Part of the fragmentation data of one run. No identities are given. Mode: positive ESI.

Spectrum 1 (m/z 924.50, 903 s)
[86.0955,31%]
[120.0800,77%]
[136.0747,46%]
[147.0760,31%]
[248.1203,49%]
[270.1417,31%]
[398.1989,39%]
[416.2093,100%]
[417.2156,36%]
[702.3395,55%]
[900.5823,28%]
[904.6138,52%]
[905.6000,30%]
[912.4348,40%]
[914.0159,28%]
[917.5278,29%]
[921.5184,78%]
[922.5410,31%]

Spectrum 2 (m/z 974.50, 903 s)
[120.0802,64%]
[136.0743,47%]
[248.1182,55%]
[398.2052,37%]
[416.2130,100%]
[702.3350,80%]
[703.3444,36%]
[944.4732,31%]
[959.4065,40%]
[961.4380,34%]
[965.5469,59%]
[966.5616,31%]
[968.0886,29%]
[969.5677,54%]
[970.5815,45%]
[970.6865,40%]
[970.8495,30%]
[972.1774,34%]

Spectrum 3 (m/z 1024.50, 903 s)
[120.0777,33%]
[136.0738,20%]
[147.0754,25%]
[248.1248,31%]
[288.1543,23%]
[398.1994,23%]
[416.2126,100%]
[556.2671,18%]
[702.3361,65%]
[703.3489,24%]
[1007.9207,24%]
[1008.5223,22%]
[1009.5665,18%]
[1010.6776,18%]
[1013.6017,24%]
[1018.3633,21%]
[1018.5543,23%]
[1019.4601,25%]

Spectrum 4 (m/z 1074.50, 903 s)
[120.0809,24%]
[136.0757,18%]
[147.0763,19%]
[248.1250,23%]
[288.1531,46%]
[416.2139,100%]
[417.2188,23%]
[544.2726,18%]
[556.2726,22%]
[684.3260,19%]
[702.3409,44%]
[703.3403,20%]
[944.4722,17%]
[1053.0208,17%]
[1053.5927,22%]
[1057.6520,17%]
[1058.6355,22%]
[1072.9327,18%]

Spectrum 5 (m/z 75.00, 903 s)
[53.0026,29%]
[53.0390,9%]
[59.0483,100%]
[60.0442,19%]
[61.0254,4%]
[61.0365,19%]
[69.0450,52%]
[70.0633,7%]
[72.0800,11%]
[73.0678,13%]

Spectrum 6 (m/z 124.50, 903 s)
[55.0569,8%]
[57.0707,10%]
[58.0658,65%]
[59.0494,39%]
[59.0721,17%]
[60.0498,7%]
[65.0398,18%]
[67.0528,7%]
[72.0805,10%]
[73.0654,38%]
[77.0387,13%]
[80.0508,9%]
[88.0741,6%]
[93.0599,8%]
[115.0506,10%]
[118.0877,100%]
[121.0295,16%]
[122.0975,12%]

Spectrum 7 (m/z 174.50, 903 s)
[73.0639,20%]
[77.0382,17%]
[81.0671,19%]
[84.9576,25%]
[93.0608,18%]
[105.0689,19%]
[117.0638,18%]
[121.0936,17%]
[133.0660,22%]
[135.0440,38%]
[141.0710,24%]
[147.1075,21%]
[148.0528,22%]
[149.0217,100%]
[150.0274,17%]
[158.0940,20%]
[158.1527,69%]
[163.1287,22%]

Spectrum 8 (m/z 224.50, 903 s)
[77.0374,12%]
[91.0540,14%]
[93.0694,15%]
[129.0664,13%]
[133.0999,11%]
[149.0230,100%]
[159.0639,25%]
[165.0582,15%]
[177.0552,25%]
[177.1240,18%]
[193.1580,20%]
[199.1669,12%]
[205.1569,46%]
[209.1548,15%]
[214.0888,11%]
[217.1039,14%]
[220.1784,22%]
[222.1133,15%]

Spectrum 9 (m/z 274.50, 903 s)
[57.0705,5%]
[133.1002,4%]
[149.0242,100%]
[150.0285,17%]
[201.0490,4%]
[205.0871,7%]
[209.1198,6%]
[256.3020,24%]
[257.3081,4%]
[259.2087,4%]
[270.2889,5%]

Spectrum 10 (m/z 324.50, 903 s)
[85.0274,20%]
[133.0991,16%]
[135.1174,15%]
[209.1188,19%]
[237.1096,14%]
[255.1226,17%]
[259.2050,15%]
[277.2176,100%]
[278.2207,17%]
[279.2316,25%]
[285.2036,26%]
[295.2285,35%]
[311.2018,30%]
[312.3271,48%]
[313.2320,16%]
[314.3430,44%]
[315.3473,16%]
[318.2842,23%]

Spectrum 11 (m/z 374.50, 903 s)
[105.0689,55%]
[121.0641,10%]
[147.0699,10%]
[149.0238,33%]
[351.1961,100%]
[352.1953,31%]
[353.2099,22%]
[354.2372,14%]
[355.1981,13%]
[356.2794,17%]
[358.2279,14%]
[365.1692,10%]
[367.1957,23%]
[368.2101,12%]
[368.2842,61%]
[369.1888,10%]
[369.2877,20%]
[371.3171,13%]

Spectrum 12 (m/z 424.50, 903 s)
[105.0683,42%]
[119.0849,22%]
[121.0661,41%]
[147.0639,14%]
[185.1168,28%]
[267.1234,39%]
[285.1327,19%]
[341.1987,20%]
[387.1770,82%]
[388.1855,24%]
[407.2302,17%]
[408.1626,14%]
[409.1674,100%]
[410.1699,41%]
[413.2390,12%]
[415.2137,28%]
[419.2425,14%]
[421.2209,15%]

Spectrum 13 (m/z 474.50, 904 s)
[112.8944,12%]
[147.0643,13%]
[221.0825,11%]
[341.0184,34%]
[342.0176,12%]
[343.0209,14%]
[429.0879,21%]
[430.0864,12%]
[445.1156,39%]
[446.1231,14%]
[451.2567,10%]
[453.1696,49%]
[454.1663,17%]
[457.2171,12%]
[458.3497,100%]
[459.3492,32%]
[464.2872,13%]
[471.2718,13%]

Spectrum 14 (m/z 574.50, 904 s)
[279.2348,49%]
[464.2775,62%]
[551.2390,65%]
[554.3356,55%]
[556.2782,63%]
[557.3317,52%]
[559.3094,71%]
[560.3283,49%]
[562.3644,49%]
[563.2472,65%]
[563.3140,57%]
[564.3713,53%]
[565.3638,71%]
[567.1660,92%]
[567.2702,64%]
[569.1853,81%]
[569.2913,57%]
[571.2973,100%]

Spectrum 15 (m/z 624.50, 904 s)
[299.1374,49%]
[355.0692,68%]
[356.0705,28%]
[601.1743,31%]
[601.3158,39%]
[602.1644,27%]
[603.3367,29%]
[607.3661,24%]
[608.3854,24%]
[610.1843,100%]
[611.1779,87%]
[612.1749,47%]
[613.1888,22%]
[613.3143,46%]
[614.3162,35%]
[615.3076,27%]
[617.3328,46%]
[618.3830,21%]

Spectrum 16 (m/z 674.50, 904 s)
[429.0767,94%]
[435.1324,51%]
[480.1221,88%]
[481.1301,71%]
[651.3574,91%]
[654.2767,57%]
[654.3772,55%]
[655.3091,58%]
[656.3715,61%]
[657.2217,60%]
[657.3114,95%]
[659.3425,65%]
[660.3363,82%]
[661.3876,100%]
[662.3914,55%]
[664.1613,70%]
[665.3469,55%]
[669.2466,60%]

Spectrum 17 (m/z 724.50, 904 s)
[323.2581,48%]
[409.1618,60%]
[425.1338,85%]
[701.4032,61%]
[703.3579,100%]
[703.5782,52%]
[704.3700,50%]
[705.3479,53%]
[705.4265,84%]
[706.4408,48%]
[707.3570,62%]
[710.3961,49%]
[710.4425,40%]
[714.3754,76%]
[718.3689,75%]
[719.3604,92%]
[721.3622,46%]
[722.4062,76%]

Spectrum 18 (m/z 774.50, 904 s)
[120.0805,26%]
[409.1619,55%]
[751.4118,28%]
[753.4154,28%]
[754.4642,35%]
[755.3191,28%]
[758.2231,67%]
[760.2232,38%]
[761.2077,28%]
[761.3774,25%]
[763.4039,39%]
[766.5175,28%]
[768.5016,35%]
[769.4752,47%]
[770.2422,30%]
[770.4783,43%]
[771.5384,35%]
[772.5352,100%]

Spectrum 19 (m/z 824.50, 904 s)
[120.0804,40%]
[416.2155,24%]
[425.1374,63%]
[702.3387,27%]
[768.3920,22%]
[803.4158,23%]
[804.5156,20%]
[805.4471,22%]
[806.3114,18%]
[807.4271,27%]
[812.5514,19%]
[813.4166,22%]
[816.4348,21%]
[816.5605,100%]
[817.5748,27%]
[818.4730,18%]
[819.4122,25%]
[822.4902,18%]

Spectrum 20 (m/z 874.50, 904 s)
[120.0807,42%]
[136.0751,26%]
[416.2136,48%]
[703.3636,19%]
[762.9057,21%]
[851.4235,27%]
[853.3901,20%]
[854.4335,22%]
[854.9962,21%]
[855.4028,24%]
[856.5500,39%]
[858.5276,19%]
[859.3068,22%]
[860.5887,100%]
[861.5995,43%]
[862.4605,21%]
[862.5937,22%]
[872.5295,26%]

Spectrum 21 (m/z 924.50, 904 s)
[120.0791,64%]
[136.0751,33%]
[416.2149,79%]
[702.3361,41%]
[900.5676,50%]
[901.5796,51%]
[904.6165,100%]
[905.6257,34%]
[906.5517,65%]
[907.4186,33%]
[907.5331,33%]
[908.2692,34%]
[910.0710,39%]
[910.6314,45%]
[911.6043,36%]
[917.4030,41%]
[922.3485,58%]
[922.5307,35%]

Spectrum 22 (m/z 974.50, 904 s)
[120.0800,41%]
[136.0756,27%]
[147.0752,23%]
[248.1221,24%]
[398.1992,35%]
[416.2126,100%]
[702.3412,55%]
[953.8007,24%]
[955.3936,24%]
[960.5109,34%]
[965.5449,46%]
[966.5699,29%]
[968.3903,25%]
[969.5721,47%]
[970.7615,43%]
[971.5858,29%]
[972.1070,25%]
[972.5345,31%]

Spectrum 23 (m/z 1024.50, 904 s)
[120.0817,29%]
[136.0774,22%]
[147.0765,21%]
[248.1263,30%]
[288.1596,29%]
[398.2069,25%]
[416.2149,100%]
[556.2759,19%]
[702.3470,65%]
[703.3495,20%]
[994.1128,19%]
[1005.4072,27%]
[1006.5836,19%]
[1007.5103,29%]
[1009.5823,45%]
[1010.5554,22%]
[1014.0568,20%]
[1021.1565,19%]

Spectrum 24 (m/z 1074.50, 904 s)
[120.0818,18%]
[248.1260,18%]
[288.1576,23%]
[398.2064,18%]
[416.2144,100%]
[417.2213,17%]
[556.2729,15%]
[702.3447,47%]
[703.3518,18%]
[816.4260,24%]
[1053.6121,29%]
[1054.6412,15%]
[1056.6366,15%]
[1057.6152,25%]
[1070.1476,15%]
[1071.4703,16%]

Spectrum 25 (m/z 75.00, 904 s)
[51.0207,4%]
[53.0020,9%]
[53.0409,7%]
[55.0541,5%]
[58.0644,7%]
[59.0504,100%]
[61.0387,12%]
[65.0392,5%]
[69.0450,22%]
[70.0626,5%]

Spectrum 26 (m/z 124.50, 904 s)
[58.0657,91%]
[59.0501,45%]
[59.0731,15%]
[65.0385,30%]
[72.0805,20%]
[73.0653,20%]
[77.0386,29%]
[79.0548,12%]
[83.0501,12%]
[91.0556,14%]
[94.0624,9%]
[108.0809,8%]
[114.0920,17%]
[118.0855,100%]
[119.0923,11%]
[120.0723,8%]
[121.0335,20%]
[122.0946,11%]

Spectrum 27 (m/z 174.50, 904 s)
[65.0364,17%]
[73.0633,28%]
[84.9596,19%]
[93.0661,22%]
[107.0470,24%]
[123.1169,21%]
[130.0650,19%]
[131.0864,18%]
[135.0422,46%]
[149.0219,90%]
[150.0251,21%]
[152.1422,21%]
[158.1512,100%]
[162.1128,35%]
[163.0391,21%]
[170.0945,25%]
[171.1459,26%]
[172.1114,20%]

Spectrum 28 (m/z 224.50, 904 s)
[69.0702,18%]
[81.0691,14%]
[93.0711,18%]
[121.0282,14%]
[145.0998,14%]
[149.0237,100%]
[150.0266,15%]
[158.0274,23%]
[159.0636,35%]
[160.0940,13%]
[165.0587,21%]
[177.0554,17%]
[177.1291,22%]
[193.1614,14%]
[205.1603,55%]
[209.1165,18%]
[219.1742,17%]
[220.1844,30%]

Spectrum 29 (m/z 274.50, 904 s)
[57.0704,4%]
[133.0996,4%]
[149.0237,100%]
[150.0276,11%]
[205.0874,6%]
[209.1165,5%]
[256.3008,21%]
[270.2826,5%]

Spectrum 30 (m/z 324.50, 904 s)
[85.0274,30%]
[112.8948,17%]
[121.0997,18%]
[209.1148,35%]
[237.1106,21%]
[259.2068,29%]
[275.2029,18%]
[277.2165,100%]
[278.2216,25%]
[279.2318,19%]
[285.2033,24%]
[287.2037,18%]
[295.2237,27%]
[311.1886,42%]
[312.3267,67%]
[313.3307,25%]
[314.3416,73%]
[317.1089,23%]

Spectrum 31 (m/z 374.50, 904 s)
[85.0279,10%]
[105.0700,83%]
[149.0231,37%]
[193.1222,10%]
[351.1960,100%]
[352.1968,37%]
[353.2079,28%]
[354.2398,24%]
[355.0712,17%]
[355.1916,10%]
[356.2855,14%]
[358.2222,10%]
[358.2973,11%]
[365.1724,18%]
[367.1888,28%]
[368.2780,55%]
[369.2804,14%]
[371.2462,11%]

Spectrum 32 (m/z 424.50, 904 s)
[105.0687,42%]
[119.0842,17%]
[121.0637,34%]
[147.0635,14%]
[267.1206,44%]
[285.1312,13%]
[341.1921,17%]
[387.1782,87%]
[388.1764,25%]
[403.1775,12%]
[409.1590,100%]
[410.1609,49%]
[411.1804,22%]
[412.2149,12%]
[413.1779,13%]
[415.2068,20%]
[419.2353,28%]
[421.2360,14%]

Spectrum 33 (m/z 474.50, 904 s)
[221.0835,12%]
[341.0171,35%]
[369.1236,12%]
[429.0890,25%]
[430.0873,13%]
[445.1233,28%]
[446.1200,11%]
[447.1126,12%]
[453.1665,48%]
[454.1716,15%]
[455.2740,10%]
[458.3485,100%]
[459.1874,10%]
[459.3502,31%]
[462.3142,11%]
[467.1803,10%]
[469.2460,12%]
[471.2533,12%]

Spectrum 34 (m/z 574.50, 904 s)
[464.2881,75%]
[553.2499,49%]
[555.2850,80%]
[557.3134,83%]
[559.3289,62%]
[560.3152,61%]
[562.3015,52%]
[563.3393,71%]
[564.2484,46%]
[564.3558,90%]
[565.3287,56%]
[567.1610,57%]
[567.2964,55%]
[569.2026,71%]
[569.2912,100%]
[570.3073,49%]
[571.2797,47%]
[571.3409,47%]

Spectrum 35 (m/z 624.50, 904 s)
[299.1374,39%]
[355.0689,49%]
[356.0698,28%]
[577.5083,35%]
[601.1674,33%]
[601.3207,42%]
[602.3109,19%]
[603.2408,18%]
[607.3450,21%]
[608.3616,22%]
[610.1780,100%]
[611.1801,66%]
[611.3129,28%]
[612.1834,31%]
[613.1910,19%]
[613.3039,42%]
[615.3100,29%]
[617.3619,20%]

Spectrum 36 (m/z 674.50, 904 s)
[323.2518,51%]
[429.0870,78%]
[435.1349,48%]
[480.1232,51%]
[481.1338,83%]
[645.2831,51%]
[653.3513,55%]
[655.3203,53%]
[657.2192,74%]
[657.2999,96%]
[659.3226,100%]
[661.3774,59%]
[663.3984,56%]
[664.1731,60%]
[667.3126,63%]
[669.2722,52%]
[670.2576,84%]
[670.4111,58%]

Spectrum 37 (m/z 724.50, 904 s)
[351.1946,42%]
[409.1614,84%]
[410.1826,44%]
[425.1377,90%]
[481.3587,36%]
[701.3726,40%]
[702.4141,59%]
[705.4210,79%]
[708.4238,100%]
[710.3828,84%]
[710.4427,43%]
[712.2869,38%]
[714.3547,38%]
[715.3660,37%]
[717.3411,45%]
[719.3566,71%]
[721.4250,49%]
[722.4382,40%]

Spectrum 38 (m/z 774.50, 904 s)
[409.1670,56%]
[425.1321,34%]
[426.1523,22%]
[738.4886,22%]
[751.3477,24%]
[754.4393,45%]
[755.0925,30%]
[755.3277,40%]
[758.2257,32%]
[758.4238,28%]
[758.5453,25%]
[759.2122,45%]
[759.3955,40%]
[760.2293,37%]
[761.4016,31%]
[764.3951,25%]
[769.5087,35%]
[772.5313,100%]

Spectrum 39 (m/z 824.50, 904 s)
[120.0804,58%]
[416.2124,40%]
[425.1337,65%]
[803.3182,31%]
[803.4948,35%]
[804.4824,43%]
[805.4014,47%]
[807.1948,36%]
[807.4276,30%]
[812.5268,47%]
[813.4962,60%]
[815.4321,33%]
[816.5696,100%]
[817.3971,32%]
[817.5604,60%]
[818.4156,38%]
[821.5322,43%]
[822.3411,31%]

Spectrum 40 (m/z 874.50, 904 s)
[86.0951,25%]
[120.0790,56%]
[136.0738,24%]
[398.1998,28%]
[416.2130,55%]
[577.5162,41%]
[579.5253,28%]
[851.8067,22%]
[853.4678,24%]
[856.5464,23%]
[857.4581,30%]
[859.4606,23%]
[860.5897,100%]
[861.5738,44%]
[862.5969,24%]
[865.5205,22%]
[865.7713,29%]
[869.3837,22%]

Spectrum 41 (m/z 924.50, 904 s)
[120.0800,50%]
[136.0752,34%]
[248.1228,26%]
[416.2107,64%]
[684.3423,28%]
[702.3298,31%]
[762.3667,28%]
[904.6035,100%]
[905.6144,53%]
[907.4670,27%]
[908.5009,46%]
[910.8055,34%]
[918.5715,31%]
[920.3967,35%]
[921.0100,26%]
[921.5079,36%]
[922.0223,28%]
[924.4919,28%]

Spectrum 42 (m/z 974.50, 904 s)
[120.0811,51%]
[136.0750,35%]
[248.1226,36%]
[270.1458,35%]
[288.1564,31%]
[398.2018,39%]
[416.2125,100%]
[702.3336,54%]
[965.5417,59%]
[966.4599,31%]
[966.5458,38%]
[967.5186,34%]
[968.6688,38%]
[969.5550,61%]
[970.8918,32%]
[971.0784,34%]
[971.3097,34%]
[972.4117,36%]

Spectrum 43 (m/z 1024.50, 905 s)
[120.0810,30%]
[136.0775,24%]
[248.1233,28%]
[288.1573,29%]
[398.2062,24%]
[416.2157,100%]
[417.2223,25%]
[684.3374,21%]
[702.3465,51%]
[703.3406,21%]
[1002.5078,21%]
[1005.4303,23%]
[1009.5750,29%]
[1012.7580,21%]
[1013.6132,29%]
[1016.5155,25%]
[1022.4462,22%]
[1022.9513,21%]

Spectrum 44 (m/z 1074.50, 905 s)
[120.0810,22%]
[147.0764,24%]
[248.1269,33%]
[288.1551,37%]
[416.2140,100%]
[417.2156,22%]
[684.3300,30%]
[702.3441,70%]
[1050.6595,23%]
[1054.2148,22%]
[1054.6194,31%]
[1055.6136,32%]
[1056.5431,24%]
[1057.6543,26%]
[1060.1932,23%]
[1064.6115,28%]
[1069.5504,23%]
[1072.4302,23%]

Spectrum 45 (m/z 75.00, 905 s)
[51.0228,9%]
[53.0011,15%]
[53.0378,15%]
[59.0475,100%]
[60.0470,10%]
[60.0822,6%]
[61.0284,13%]
[69.0450,21%]
[70.0620,8%]
[73.0611,4%]

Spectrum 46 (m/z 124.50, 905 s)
[57.0670,13%]
[58.0635,52%]
[59.0478,41%]
[59.0705,17%]
[65.0367,26%]
[72.0798,14%]
[73.0624,32%]
[77.0356,13%]
[93.0382,11%]
[93.0570,11%]
[107.0709,13%]
[108.0756,14%]
[109.0733,11%]
[116.0644,14%]
[118.0850,100%]
[119.0867,16%]
[121.0284,18%]
[122.0915,22%]

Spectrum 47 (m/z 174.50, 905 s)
[73.0637,27%]
[89.0574,22%]
[91.0529,43%]
[93.0630,36%]
[105.0715,27%]
[129.0694,24%]
[131.0748,40%]
[133.0621,31%]
[135.0428,55%]
[135.0978,34%]
[149.0206,90%]
[149.1148,26%]
[150.0226,23%]
[158.1001,28%]
[158.1524,100%]
[161.0956,30%]
[163.0373,34%]
[170.0971,25%]

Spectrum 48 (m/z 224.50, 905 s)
[77.0397,16%]
[81.0703,13%]
[91.0553,21%]
[121.0289,18%]
[129.0681,19%]
[135.1163,16%]
[149.0242,100%]
[159.0685,25%]
[165.0573,19%]
[175.1521,23%]
[177.0552,27%]
[205.1574,67%]
[206.1676,15%]
[207.1607,15%]
[209.1528,21%]
[217.1047,15%]
[219.1726,15%]
[220.1811,32%]

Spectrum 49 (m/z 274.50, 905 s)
[121.0292,4%]
[149.0238,100%]
[150.0269,9%]
[201.0485,4%]
[205.0878,8%]
[256.3018,25%]

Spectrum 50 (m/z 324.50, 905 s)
[81.0685,21%]
[85.0277,32%]
[112.8957,27%]
[121.1003,26%]
[209.1139,33%]
[237.1120,35%]
[259.2022,26%]
[277.2147,100%]
[279.2254,26%]
[285.1991,23%]
[287.2021,33%]
[295.2283,32%]
[309.1936,31%]
[311.1919,40%]
[312.3244,93%]
[313.3260,23%]
[314.3388,86%]
[317.1884,20%]

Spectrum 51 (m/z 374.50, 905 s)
[85.0284,10%]
[105.0702,85%]
[106.0733,10%]
[121.0653,10%]
[149.0236,32%]
[193.1258,16%]
[259.1700,11%]
[351.1945,100%]
[352.1966,30%]
[353.2034,30%]
[354.2469,16%]
[356.2819,12%]
[357.0796,10%]
[365.1652,12%]
[367.1933,13%]
[368.2808,40%]
[369.2020,14%]
[369.2823,15%]

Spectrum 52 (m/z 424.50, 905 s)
[105.0689,30%]
[119.0838,22%]
[121.0626,29%]
[147.0640,13%]
[185.1161,10%]
[267.1200,34%]
[341.1908,11%]
[387.1782,78%]
[388.1832,20%]
[404.2836,17%]
[409.1623,100%]
[410.1622,28%]
[411.2014,11%]
[415.2114,20%]
[417.2172,11%]
[419.2377,15%]
[420.2662,12%]
[421.2222,14%]

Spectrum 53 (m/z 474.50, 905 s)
[221.0855,14%]
[341.0215,34%]
[342.0224,16%]
[429.0894,16%]
[445.1217,54%]
[446.1191,15%]
[453.1682,66%]
[454.1737,14%]
[455.1720,14%]
[455.2872,17%]
[457.2664,15%]
[458.3495,100%]
[459.3454,34%]
[462.3122,20%]
[463.2478,14%]
[465.3118,14%]
[467.2914,16%]
[471.2656,25%]

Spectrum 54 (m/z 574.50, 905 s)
[381.3009,44%]
[445.1847,57%]
[446.1895,46%]
[551.2930,44%]
[553.2676,78%]
[555.2487,67%]
[557.3117,48%]
[559.2933,56%]
[559.3460,71%]
[563.2285,89%]
[564.2137,48%]
[565.3334,63%]
[567.1738,62%]
[568.1657,47%]
[568.3109,50%]
[569.1877,65%]
[569.3011,78%]
[571.3096,100%]

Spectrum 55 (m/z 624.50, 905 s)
[221.0852,23%]
[299.1401,35%]
[313.1547,30%]
[355.0659,67%]
[356.0686,29%]
[601.1646,30%]
[601.3043,34%]
[603.3010,22%]
[607.3495,34%]
[608.3513,28%]
[609.3047,32%]
[610.1801,100%]
[611.1829,55%]
[611.3084,25%]
[612.1793,44%]
[613.3049,54%]
[614.3046,23%]
[617.3635,35%]

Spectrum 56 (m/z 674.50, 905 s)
[409.1578,34%]
[425.1354,34%]
[429.0943,53%]
[480.1310,48%]
[481.1331,69%]
[651.2695,53%]
[651.3549,49%]
[652.3985,43%]
[654.3846,33%]
[657.3250,100%]
[659.3223,67%]
[660.2662,45%]
[661.3856,78%]
[662.3985,47%]
[663.3942,64%]
[664.3986,42%]
[665.3404,46%]
[669.2724,63%]

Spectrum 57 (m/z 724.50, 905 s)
[409.1605,49%]
[425.1348,64%]
[701.3710,42%]
[702.3627,38%]
[703.3185,59%]
[703.5797,41%]
[705.4153,38%]
[706.3078,43%]
[708.4243,47%]
[709.4327,47%]
[710.4031,100%]
[711.3856,36%]
[711.4440,37%]
[713.4151,43%]
[715.3160,35%]
[717.3514,50%]
[719.3486,37%]
[721.3364,40%]

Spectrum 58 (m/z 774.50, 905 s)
[323.2587,38%]
[409.1642,42%]
[425.1389,35%]
[751.4366,36%]
[754.5540,26%]
[755.3757,52%]
[756.4326,33%]
[758.2139,61%]
[758.4849,28%]
[759.2277,60%]
[760.2126,38%]
[760.4045,28%]
[761.4365,34%]
[762.3844,31%]
[765.4120,27%]
[768.4949,27%]
[769.5210,35%]
[772.5314,100%]

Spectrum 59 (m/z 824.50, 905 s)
[120.0798,29%]
[416.2116,36%]
[425.1350,45%]
[765.4307,24%]
[803.2903,21%]
[804.4438,28%]
[807.3877,22%]
[808.4287,21%]
[809.5823,26%]
[812.5302,25%]
[813.4670,23%]
[814.4281,22%]
[816.4175,22%]
[816.5594,100%]
[817.5612,50%]
[819.4377,23%]
[820.5045,25%]
[822.3726,22%]

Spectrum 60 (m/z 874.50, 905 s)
[120.0781,37%]
[136.0748,24%]
[248.1227,20%]
[416.2112,47%]
[702.3300,21%]
[851.4183,33%]
[853.4276,24%]
[855.4072,29%]
[857.5378,32%]
[858.3563,20%]
[860.5789,100%]
[861.6058,37%]
[862.5948,25%]
[864.8048,20%]
[865.5182,32%]
[867.4319,20%]
[868.5586,21%]
[869.4434,21%]

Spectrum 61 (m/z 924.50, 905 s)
[120.0811,67%]
[136.0771,36%]
[398.1986,27%]
[416.2096,100%]
[702.3488,41%]
[895.0690,27%]
[900.5883,26%]
[901.5746,29%]
[902.5234,31%]
[903.5074,30%]
[904.6212,77%]
[905.6305,28%]
[909.2292,30%]
[909.5187,25%]
[916.7579,34%]
[919.7568,28%]
[920.5056,45%]
[921.5005,34%]

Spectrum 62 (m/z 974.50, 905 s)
[120.0806,44%]
[136.0758,33%]
[147.0770,33%]
[248.1243,33%]
[416.2134,100%]
[417.2163,31%]
[702.3377,66%]
[703.3528,33%]
[950.6391,31%]
[965.5319,35%]
[966.5179,28%]
[968.4470,33%]
[968.7883,32%]
[969.3095,32%]
[969.5740,90%]
[970.6019,40%]
[971.3751,32%]
[972.1367,30%]

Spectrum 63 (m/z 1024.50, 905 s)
[120.0808,33%]
[248.1242,27%]
[288.1543,30%]
[398.2024,24%]
[416.2119,100%]
[417.2195,27%]
[645.3177,22%]
[702.3364,59%]
[1006.7980,24%]
[1009.5587,45%]
[1011.5656,24%]
[1013.5880,48%]
[1014.6151,23%]
[1015.5507,24%]
[1018.0670,25%]
[1020.9073,23%]
[1021.5332,22%]
[1022.5701,25%]

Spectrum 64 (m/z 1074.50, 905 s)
[120.0806,30%]
[147.0754,31%]
[248.1237,28%]
[288.1550,39%]
[416.2141,100%]
[417.2166,25%]
[684.3339,23%]
[702.3406,52%]
[703.3384,27%]
[944.4653,31%]
[1053.5667,39%]
[1054.5757,27%]
[1057.6200,34%]
[1058.6250,34%]
[1060.2471,28%]
[1063.2335,23%]
[1066.5588,29%]
[1070.5751,25%]

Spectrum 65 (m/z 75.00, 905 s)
[53.0001,11%]
[53.0368,7%]
[59.0483,100%]
[60.0486,5%]
[60.0781,7%]
[61.0276,9%]
[69.0434,24%]
[72.0825,8%]

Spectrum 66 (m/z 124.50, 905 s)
[58.0653,59%]
[59.0488,36%]
[59.0733,17%]
[65.0384,23%]
[72.0806,10%]
[73.0636,23%]
[77.0387,16%]
[79.0539,16%]
[84.9578,10%]
[91.0547,15%]
[93.0601,17%]
[103.0553,11%]
[108.0783,10%]
[118.0854,100%]
[119.0883,20%]
[121.0335,15%]
[121.0780,10%]
[122.0961,14%]

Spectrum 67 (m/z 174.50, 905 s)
[73.0629,27%]
[77.0397,25%]
[88.0211,22%]
[89.0600,21%]
[91.0540,25%]
[105.0707,23%]
[107.0494,26%]
[112.8965,21%]
[119.0461,21%]
[121.1017,24%]
[135.0444,65%]
[142.0785,21%]
[149.0234,100%]
[158.1523,90%]
[161.0958,60%]
[162.1056,23%]
[163.0394,27%]
[171.1478,25%]

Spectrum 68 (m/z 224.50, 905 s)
[55.0544,14%]
[93.0685,15%]
[95.0850,17%]
[105.0692,16%]
[133.0984,15%]
[141.0020,18%]
[149.0240,100%]
[159.0657,27%]
[165.0569,18%]
[175.1490,18%]
[177.0569,19%]
[177.1276,15%]
[205.1580,89%]
[206.1641,19%]
[211.1741,14%]
[215.0919,18%]
[217.1095,15%]
[220.1864,25%]

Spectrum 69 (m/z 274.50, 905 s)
[121.0267,4%]
[149.0230,100%]
[150.0263,14%]
[205.0868,6%]
[256.3024,16%]

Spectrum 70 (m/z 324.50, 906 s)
[81.0706,19%]
[85.0280,19%]
[112.8949,26%]
[133.0964,21%]
[209.1171,37%]
[237.1137,37%]
[277.2136,100%]
[278.2178,30%]
[279.2307,25%]
[287.2029,30%]
[295.2282,32%]
[307.1847,17%]
[311.1855,37%]
[312.3245,74%]
[313.3314,26%]
[314.3425,66%]
[317.1095,21%]
[320.2955,19%]

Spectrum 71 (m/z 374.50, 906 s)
[105.0685,66%]
[121.0639,11%]
[149.0198,26%]
[193.1199,10%]
[266.9990,11%]
[267.1199,10%]
[351.1892,100%]
[352.1962,36%]
[353.2004,35%]
[355.0672,19%]
[356.2791,14%]
[361.2270,12%]
[363.1593,11%]
[365.1648,16%]
[367.1361,11%]
[367.1871,26%]
[368.2766,51%]
[369.2841,16%]

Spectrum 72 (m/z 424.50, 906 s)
[105.0701,31%]
[119.0854,14%]
[121.0644,33%]
[147.0684,12%]
[267.1223,45%]
[268.1265,13%]
[285.1347,15%]
[341.1938,14%]
[387.1805,54%]
[388.1881,16%]
[405.2778,11%]
[409.1647,100%]
[410.1695,20%]
[415.2107,13%]
[417.2130,17%]
[419.2473,18%]
[421.2356,12%]
[422.2575,15%]

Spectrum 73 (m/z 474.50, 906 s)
[147.0629,12%]
[341.0183,46%]
[369.1203,13%]
[429.0862,27%]
[430.0888,11%]
[438.2302,12%]
[445.1197,28%]
[446.1272,12%]
[451.2342,15%]
[453.1700,61%]
[454.1725,13%]
[455.2617,12%]
[458.3450,100%]
[459.3465,34%]
[460.3501,11%]
[465.2433,12%]
[469.2295,14%]
[471.2676,15%]

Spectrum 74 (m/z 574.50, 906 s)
[239.1435,46%]
[551.2516,54%]
[553.3165,50%]
[555.2810,59%]
[557.3083,100%]
[559.2369,67%]
[559.3234,79%]
[563.2172,61%]
[563.3381,89%]
[564.3223,42%]
[564.3721,47%]
[567.1670,94%]
[567.3203,45%]
[568.1591,56%]
[569.2011,85%]
[569.3005,81%]
[570.2223,51%]
[571.2832,72%]

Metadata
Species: Homo sapiens
MS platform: TripleTOF 5600+
Study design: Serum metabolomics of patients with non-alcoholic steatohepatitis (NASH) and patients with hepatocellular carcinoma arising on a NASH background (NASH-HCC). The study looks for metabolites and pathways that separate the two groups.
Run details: method: SWATH positive mode; material: serum; clinical group: NASH with hepatocellular carcinoma
Project: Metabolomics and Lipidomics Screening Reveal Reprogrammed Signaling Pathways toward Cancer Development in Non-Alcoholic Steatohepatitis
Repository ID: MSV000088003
